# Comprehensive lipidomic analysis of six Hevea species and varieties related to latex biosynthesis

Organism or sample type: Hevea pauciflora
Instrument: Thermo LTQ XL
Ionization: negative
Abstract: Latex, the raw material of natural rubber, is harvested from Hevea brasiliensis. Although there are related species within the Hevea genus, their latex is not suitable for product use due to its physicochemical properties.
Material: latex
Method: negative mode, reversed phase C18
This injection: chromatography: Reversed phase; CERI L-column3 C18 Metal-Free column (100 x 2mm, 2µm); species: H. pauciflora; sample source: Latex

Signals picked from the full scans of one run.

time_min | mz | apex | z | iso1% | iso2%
13.08 | 1122.3 | 3.0e3 | - | - | -
13.11 | 685.2 | 3.6e3 | - | - | -
13.12 | 501.1 | 1.2e4 | - | - | -
13.12 | 233.2 | 6.8e3 | - | - | -
13.19 | 250.2 | 3.0e3 | - | - | -
13.19 | 1262.7 | 2.4e3 | - | - | -
13.23 | 502.1 | 3.5e3 | - | - | -
13.30 | 669.5 | 7.6e3 | 1 | 58 | -
13.34 | 249.1 | 1.6e4 | - | - | -
13.41 | 485.3 | 3.8e3 | - | - | -
13.49 | 502.1 | 4.2e3 | - | - | -
13.49 | 477.2 | 3.0e3 | - | - | -
13.49 | 1190.6 | 2.0e3 | - | - | -
13.59 | 660.4 | 9.9e3 | 1 | 30 | -
13.65 | 729.2 | 2.8e3 | - | - | -
13.65 | 250.2 | 2.2e3 | - | - | -
13.68 | 1129.3 | 7.0e3 | - | - | -
13.68 | 461.4 | 4.4e3 | - | - | -
13.68 | 1146.0 | 2.6e3 | - | - | -
13.72 | 543.1 | 6.0e3 | - | - | -
13.72 | 880.4 | 1.8e3 | - | - | -
13.79 | 655.4 | 3.8e3 | - | - | -
13.89 | 653.5 | 2.7e3 | - | - | -
13.89 | 202.1 | 1.2e3 | - | - | -
14.01 | 714.2 | 1.2e4 | - | - | -
14.01 | 517.1 | 2.8e3 | - | - | -
14.02 | 250.2 | 2.1e3 | - | - | -
14.05 | 443.2 | 8.3e3 | - | - | -
14.05 | 233.2 | 7.3e3 | - | - | -
14.08 | 660.4 | 9.5e3 | 1 | 44 | -
14.08 | 1146.0 | 2.7e3 | - | - | -
14.18 | 713.2 | 2.4e4 | - | - | -
14.21 | 1262.7 | 2.7e3 | - | - | -
14.21 | 735.2 | 2.0e3 | - | - | -
14.28 | 638.2 | 2.0e3 | - | - | -
14.30 | 477.2 | 3.9e3 | - | - | -
14.37 | 545.2 | 2.9e3 | - | - | -
14.41 | 987.6 | 4.8e3 | - | - | -
14.48 | 662.5 | 4.4e4 | 1 | 43 | -
14.48 | 679.5 | 1.5e4 | 1 | 26 | -
